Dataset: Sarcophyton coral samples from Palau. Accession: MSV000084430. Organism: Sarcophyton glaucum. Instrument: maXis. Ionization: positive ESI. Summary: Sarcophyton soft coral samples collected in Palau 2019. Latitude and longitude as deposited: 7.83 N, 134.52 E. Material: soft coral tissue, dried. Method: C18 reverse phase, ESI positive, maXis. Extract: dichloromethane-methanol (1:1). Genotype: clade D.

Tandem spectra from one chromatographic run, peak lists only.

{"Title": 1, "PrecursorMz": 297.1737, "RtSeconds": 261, "mz_values": [105.0439, 119.0611, 131.0618, 143.0634, 145.0794, 149.0746, 169.0817, 173.1127, 175.0926, 239.1275], "intensity_values": [838, 885, 839, 1000, 876, 655, 756, 782, 779, 781]}

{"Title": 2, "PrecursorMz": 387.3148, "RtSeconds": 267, "mz_values": [70.0343, 113.0456, 115.0615, 116.0458, 133.0750, 325.2035, 333.2806, 351.2915, 352.2787, 385.1904], "intensity_values": [234, 66, 1000, 406, 92, 95, 93, 93, 85, 141]}

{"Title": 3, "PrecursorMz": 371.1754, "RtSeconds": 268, "mz_values": [163.0533, 171.0211, 186.0467, 199.0555, 213.0724, 214.0767, 283.1186, 339.1469, 369.1959, 371.1745], "intensity_values": [188, 106, 1000, 927, 476, 95, 548, 152, 128, 140]}

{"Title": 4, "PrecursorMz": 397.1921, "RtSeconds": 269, "mz_values": [107.0593, 119.0614, 145.0795, 264.2571, 282.2668, 292.2526, 300.2776, 337.1675, 339.1849, 397.1922], "intensity_values": [33, 34, 46, 74, 119, 141, 79, 42, 110, 1000]}

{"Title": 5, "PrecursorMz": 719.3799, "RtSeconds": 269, "mz_values": [186.0475, 199.0561, 283.1184, 353.1651, 355.1791, 357.1950, 369.1959, 371.1748, 372.1798, 385.1916], "intensity_values": [446, 200, 269, 295, 422, 304, 230, 1000, 232, 732]}

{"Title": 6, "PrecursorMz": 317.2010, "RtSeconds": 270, "mz_values": [105.0435, 119.0611, 133.0780, 145.0792, 147.0587, 147.0951, 157.0803, 177.0721, 241.1446, 299.1893], "intensity_values": [855, 952, 956, 1000, 782, 731, 815, 727, 720, 799]}

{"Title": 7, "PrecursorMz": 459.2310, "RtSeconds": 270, "mz_values": [339.1852, 340.1877, 355.2167, 373.1598, 399.2076, 400.2104, 401.2157, 457.2162, 459.2308], "intensity_values": [160, 43, 46, 26, 631, 164, 27, 26, 1000]}

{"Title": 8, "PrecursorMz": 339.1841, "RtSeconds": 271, "mz_values": [105.0439, 107.0591, 119.0606, 135.0566, 145.0789, 157.0791, 161.1114, 169.0802, 173.1128, 339.1840], "intensity_values": [65, 43, 41, 41, 59, 35, 36, 39, 33, 1000]}

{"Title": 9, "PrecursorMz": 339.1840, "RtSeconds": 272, "mz_values": [105.0426, 119.0625, 131.0630, 133.0777, 143.0621, 145.0793, 147.0936, 173.1120, 329.1695, 339.1841], "intensity_values": [33, 41, 33, 32, 26, 37, 28, 35, 31, 1000]}

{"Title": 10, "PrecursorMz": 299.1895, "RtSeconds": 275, "mz_values": [119.0606, 131.0620, 133.0777, 143.0626, 145.0791, 157.0796, 159.0957, 169.0813, 171.0974, 281.1769], "intensity_values": [1000, 880, 764, 684, 972, 762, 785, 648, 662, 811]}

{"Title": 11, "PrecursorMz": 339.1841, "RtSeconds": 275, "mz_values": [105.0435, 119.0609, 131.0619, 135.0570, 145.0796, 147.0936, 159.0954, 163.0887, 175.0931, 339.1829], "intensity_values": [92, 79, 82, 77, 117, 69, 104, 73, 94, 1000]}

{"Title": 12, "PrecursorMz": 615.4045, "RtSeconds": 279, "mz_values": [119.0607, 133.0783, 147.0953, 161.1114, 165.0709, 177.0723, 253.1817, 280.2510, 281.1784, 299.1901], "intensity_values": [284, 246, 475, 225, 224, 329, 482, 317, 824, 1000]}

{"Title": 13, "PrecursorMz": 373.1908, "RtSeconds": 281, "mz_values": [105.0420, 121.0782, 133.0790, 145.0797, 147.0587, 159.0970, 177.0721, 183.0977, 371.2118, 373.1909], "intensity_values": [12, 9, 9, 13, 10, 11, 10, 11, 187, 1000]}

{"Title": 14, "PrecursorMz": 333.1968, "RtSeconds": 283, "mz_values": [109.0753, 137.0733, 149.0744, 165.0709, 166.0743, 177.0715, 189.0733, 191.0894, 203.0897, 205.1051], "intensity_values": [73, 115, 194, 1000, 88, 154, 131, 81, 320, 82]}

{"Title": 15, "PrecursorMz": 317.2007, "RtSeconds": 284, "mz_values": [105.0436, 119.0606, 131.0621, 133.0780, 145.0791, 157.0800, 159.0962, 163.0550, 171.0973, 177.0723], "intensity_values": [817, 1000, 707, 909, 970, 817, 709, 817, 795, 792]}

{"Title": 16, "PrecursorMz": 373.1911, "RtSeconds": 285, "mz_values": [163.0554, 177.0721, 371.2115, 373.1913], "intensity_values": [62, 78, 1000, 322]}

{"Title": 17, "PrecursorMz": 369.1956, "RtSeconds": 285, "mz_values": [105.0442, 133.0770, 145.0788, 157.0795, 177.0715, 337.1675, 339.1817, 341.1650, 367.1804, 369.1959], "intensity_values": [5, 6, 7, 6, 5, 7, 9, 13, 5, 1000]}

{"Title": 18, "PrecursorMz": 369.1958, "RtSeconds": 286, "mz_values": [105.0440, 133.0779, 177.0709, 337.1661, 339.1480, 339.1844, 341.1642, 369.1955], "intensity_values": [6, 5, 7, 8, 6, 7, 13, 1000]}

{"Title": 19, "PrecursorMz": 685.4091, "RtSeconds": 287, "mz_values": [339.1844, 341.1999, 343.2146, 369.1960, 370.1994, 371.2063], "intensity_values": [40, 153, 40, 1000, 234, 50]}

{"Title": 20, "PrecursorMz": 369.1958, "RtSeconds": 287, "mz_values": [177.0717, 337.1669, 339.1463, 339.1829, 341.1639, 369.1957], "intensity_values": [7, 8, 8, 7, 11, 1000]}

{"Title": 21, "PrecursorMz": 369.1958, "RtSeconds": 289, "mz_values": [105.0443, 119.0612, 133.0783, 145.0784, 165.0713, 337.1665, 339.1842, 341.1663, 367.1766, 369.1955], "intensity_values": [13, 10, 10, 12, 11, 13, 15, 10, 13, 1000]}

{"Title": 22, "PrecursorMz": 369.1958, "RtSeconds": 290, "mz_values": [119.0602, 133.0777, 161.0750, 337.1678, 339.1843, 369.1958], "intensity_values": [6, 6, 6, 20, 9, 1000]}

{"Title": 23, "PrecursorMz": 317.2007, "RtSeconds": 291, "mz_values": [105.0436, 107.0596, 119.0605, 131.0615, 133.0779, 135.0572, 145.0792, 157.0799, 159.0965, 161.0757], "intensity_values": [946, 772, 1000, 767, 917, 769, 820, 774, 736, 738]}

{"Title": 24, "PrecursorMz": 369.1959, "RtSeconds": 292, "mz_values": [133.0771, 337.1688, 339.1842, 367.1801, 369.1960], "intensity_values": [6, 22, 7, 7, 1000]}

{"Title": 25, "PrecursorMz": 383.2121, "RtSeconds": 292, "mz_values": [105.0436, 107.0595, 109.0386, 131.0626, 135.0953, 145.0797, 149.0753, 157.0804, 323.1886, 383.2109], "intensity_values": [395, 369, 274, 355, 309, 606, 525, 353, 707, 1000]}

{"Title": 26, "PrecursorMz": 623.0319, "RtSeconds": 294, "mz_values": [393.9640, 413.9711, 415.9666, 455.9824, 475.9898, 477.9862, 540.0043, 541.0061, 558.0165, 623.0322], "intensity_values": [154, 100, 99, 126, 139, 268, 703, 75, 217, 1000]}

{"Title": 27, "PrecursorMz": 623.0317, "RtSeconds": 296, "mz_values": [393.9647, 413.9705, 415.9671, 455.9825, 475.9906, 477.9859, 540.0042, 541.0068, 558.0150, 623.0317], "intensity_values": [181, 110, 112, 141, 179, 295, 827, 99, 252, 1000]}

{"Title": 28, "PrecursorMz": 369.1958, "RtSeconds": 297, "mz_values": [109.0750, 133.0773, 145.0796, 165.0716, 175.0927, 201.0363, 337.1652, 339.1830, 367.1780, 369.1957], "intensity_values": [26, 23, 26, 24, 21, 26, 20, 34, 37, 1000]}

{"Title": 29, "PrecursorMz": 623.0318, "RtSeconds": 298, "mz_values": [393.9642, 413.9714, 415.9674, 455.9823, 475.9897, 477.9861, 540.0042, 541.0068, 558.0147, 623.0315], "intensity_values": [174, 130, 110, 164, 169, 325, 868, 100, 271, 1000]}

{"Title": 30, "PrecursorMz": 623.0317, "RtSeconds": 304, "mz_values": [393.9639, 413.9705, 415.9672, 455.9831, 475.9895, 477.9855, 540.0046, 541.0052, 558.0146, 623.0320], "intensity_values": [164, 106, 100, 136, 192, 306, 820, 90, 249, 1000]}

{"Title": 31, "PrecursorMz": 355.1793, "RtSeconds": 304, "mz_values": [107.0592, 119.0603, 121.0774, 131.0613, 145.0778, 147.0947, 159.0955, 175.0923, 177.0720, 355.1792], "intensity_values": [80, 117, 79, 74, 73, 120, 82, 137, 112, 1000]}

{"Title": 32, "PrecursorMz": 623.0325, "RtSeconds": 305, "mz_values": [393.9645, 413.9720, 415.9662, 455.9830, 475.9896, 477.9855, 540.0041, 541.0077, 558.0159, 623.0316], "intensity_values": [145, 96, 107, 137, 154, 294, 730, 99, 247, 1000]}

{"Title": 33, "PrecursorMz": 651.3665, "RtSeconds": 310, "mz_values": [337.1683, 338.1722, 339.1836, 341.1996], "intensity_values": [1000, 196, 218, 87]}

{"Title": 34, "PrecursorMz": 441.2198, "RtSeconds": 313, "mz_values": [123.0564, 125.0354, 165.0707, 247.0801, 381.1963, 382.1994, 441.2199], "intensity_values": [72, 145, 303, 239, 885, 207, 1000]}

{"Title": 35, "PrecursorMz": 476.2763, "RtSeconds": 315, "mz_values": [150.0667, 218.1360, 352.2523, 353.2557, 412.2745, 416.2533, 417.2573, 418.2544, 476.2747], "intensity_values": [49, 73, 548, 164, 55, 1000, 249, 76, 111]}

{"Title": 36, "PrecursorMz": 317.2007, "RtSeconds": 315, "mz_values": [105.0438, 119.0608, 133.0780, 135.0572, 143.0630, 145.0793, 159.0967, 161.0752, 171.0974, 175.0928], "intensity_values": [919, 931, 1000, 749, 699, 910, 734, 793, 778, 751]}

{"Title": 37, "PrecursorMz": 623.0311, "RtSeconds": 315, "mz_values": [331.9440, 393.9643, 415.9677, 455.9835, 475.9907, 477.9852, 540.0043, 541.0051, 558.0154, 623.0322], "intensity_values": [100, 190, 104, 167, 194, 328, 834, 101, 290, 1000]}

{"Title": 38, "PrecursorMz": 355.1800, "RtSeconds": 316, "mz_values": [93.0430, 105.0438, 107.0602, 119.0627, 121.0772, 133.0776, 145.0791, 171.0985, 175.0936, 355.1793], "intensity_values": [36, 53, 36, 38, 36, 43, 49, 39, 35, 1000]}

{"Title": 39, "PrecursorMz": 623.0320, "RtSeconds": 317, "mz_values": [393.9650, 413.9721, 415.9663, 455.9827, 475.9910, 477.9865, 540.0052, 541.0067, 558.0159, 623.0322], "intensity_values": [144, 97, 93, 122, 154, 280, 774, 88, 219, 1000]}

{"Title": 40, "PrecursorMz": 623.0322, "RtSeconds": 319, "mz_values": [393.9636, 413.9718, 415.9665, 455.9831, 475.9894, 477.9856, 540.0046, 541.0078, 558.0159, 623.0317], "intensity_values": [160, 114, 98, 147, 163, 283, 825, 84, 274, 1000]}

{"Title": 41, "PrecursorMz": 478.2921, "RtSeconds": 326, "mz_values": [146.9873, 218.1353, 219.1420, 354.2683, 355.2717, 403.2452, 404.2512, 405.2524, 434.2354, 478.2922], "intensity_values": [88, 122, 43, 721, 201, 266, 151, 39, 49, 1000]}

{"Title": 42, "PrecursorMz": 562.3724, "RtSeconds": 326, "mz_values": [104.0806, 105.0843, 132.0783, 434.2317, 562.3725], "intensity_values": [600, 27, 181, 24, 1000]}

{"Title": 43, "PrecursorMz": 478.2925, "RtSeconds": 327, "mz_values": [146.9865, 218.1359, 352.2531, 354.2686, 355.2712, 403.2459, 404.2508, 416.2535, 418.2692, 478.2924], "intensity_values": [81, 140, 66, 796, 255, 239, 167, 101, 136, 1000]}

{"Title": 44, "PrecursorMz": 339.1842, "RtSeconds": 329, "mz_values": [294.2686, 295.2707, 337.1654, 339.1835], "intensity_values": [1000, 153, 52, 619]}

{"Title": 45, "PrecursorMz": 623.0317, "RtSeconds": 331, "mz_values": [393.9641, 413.9709, 415.9667, 455.9840, 475.9906, 477.9854, 540.0039, 541.0070, 558.0145, 623.0320], "intensity_values": [159, 114, 115, 156, 160, 325, 854, 108, 253, 1000]}

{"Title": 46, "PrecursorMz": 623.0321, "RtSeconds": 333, "mz_values": [322.1958, 325.2041, 393.9634, 415.9666, 455.9823, 475.9905, 477.9865, 540.0045, 558.0156, 623.0319], "intensity_values": [90, 1000, 90, 58, 76, 84, 168, 446, 135, 534]}

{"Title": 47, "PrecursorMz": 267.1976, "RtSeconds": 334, "mz_values": [155.0643, 157.0802, 159.0963, 169.0814, 171.0971, 183.0980, 197.1150, 211.1316, 225.1481, 267.1979], "intensity_values": [324, 359, 317, 727, 261, 636, 645, 930, 429, 1000]}

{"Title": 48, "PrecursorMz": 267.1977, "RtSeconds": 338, "mz_values": [145.0795, 155.0647, 157.0803, 159.0958, 169.0817, 183.0984, 197.1147, 211.1317, 225.1484, 267.1981], "intensity_values": [308, 290, 418, 334, 797, 570, 691, 964, 384, 1000]}

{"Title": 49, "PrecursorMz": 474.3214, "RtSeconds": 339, "mz_values": [171.0738, 180.0797, 189.0856, 313.1896, 314.1978, 322.1955, 322.6973, 323.1990, 341.1698, 359.1813], "intensity_values": [122, 356, 688, 72, 89, 1000, 448, 137, 173, 291]}

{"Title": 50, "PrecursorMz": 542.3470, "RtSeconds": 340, "mz_values": [358.3001, 359.3040, 407.2772, 408.2838, 418.3231, 419.3265, 467.3004, 482.3245, 483.3274, 542.3464], "intensity_values": [510, 131, 103, 92, 553, 151, 106, 623, 189, 1000]}

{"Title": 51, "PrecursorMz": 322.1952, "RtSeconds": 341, "mz_values": [105.0440, 119.0610, 145.0790, 147.0945, 154.0430, 171.0733, 180.0795, 189.0855, 198.0917, 322.1960], "intensity_values": [61, 57, 56, 66, 56, 218, 610, 1000, 80, 174]}

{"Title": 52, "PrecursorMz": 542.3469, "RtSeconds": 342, "mz_values": [358.3004, 359.3033, 407.2769, 408.2833, 418.3233, 419.3258, 467.2998, 482.3239, 483.3271, 542.3459], "intensity_values": [573, 137, 143, 105, 611, 165, 110, 600, 167, 1000]}

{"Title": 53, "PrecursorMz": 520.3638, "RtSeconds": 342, "mz_values": [168.0489, 336.3174, 337.3202], "intensity_values": [139, 1000, 246]}

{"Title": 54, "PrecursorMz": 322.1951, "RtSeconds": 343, "mz_values": [107.0591, 119.0607, 133.0776, 135.0938, 145.0803, 147.0952, 171.0730, 180.0798, 189.0855, 322.1945], "intensity_values": [77, 99, 71, 74, 68, 95, 198, 548, 1000, 152]}

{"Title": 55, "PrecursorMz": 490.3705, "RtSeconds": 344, "mz_values": [104.0805, 105.0843, 132.0783, 239.2209, 313.2631, 432.2491, 490.3704], "intensity_values": [717, 44, 234, 53, 119, 139, 1000]}

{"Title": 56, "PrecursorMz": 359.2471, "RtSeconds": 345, "mz_values": [107.0586, 119.0611, 131.0614, 145.0791, 157.0806, 159.0963, 173.1131, 197.1142, 225.1487, 359.2472], "intensity_values": [91, 102, 103, 148, 95, 146, 130, 86, 99, 1000]}

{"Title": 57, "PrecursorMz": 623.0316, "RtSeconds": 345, "mz_values": [393.9637, 413.9705, 415.9670, 455.9819, 475.9908, 477.9858, 540.0038, 541.0078, 558.0159, 623.0316], "intensity_values": [183, 99, 108, 149, 165, 310, 827, 87, 262, 1000]}

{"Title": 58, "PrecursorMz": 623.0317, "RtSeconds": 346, "mz_values": [154.9893, 252.9732, 393.9648, 415.9669, 455.9839, 475.9910, 477.9859, 540.0034, 558.0143, 623.0320], "intensity_values": [133, 116, 166, 108, 157, 157, 315, 797, 249, 1000]}

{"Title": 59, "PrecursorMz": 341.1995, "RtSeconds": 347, "mz_values": [93.0413, 105.0433, 107.0603, 121.0772, 133.0781, 145.0794, 147.0961, 161.1111, 339.1819, 341.1993], "intensity_values": [177, 249, 227, 180, 193, 366, 189, 180, 199, 1000]}

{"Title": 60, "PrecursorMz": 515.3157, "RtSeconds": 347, "mz_values": [325.2101, 336.3159, 341.1717, 359.1809, 375.1784, 453.2884, 486.2963, 513.3101, 513.3500, 515.3158], "intensity_values": [48, 116, 66, 94, 52, 58, 49, 63, 102, 1000]}
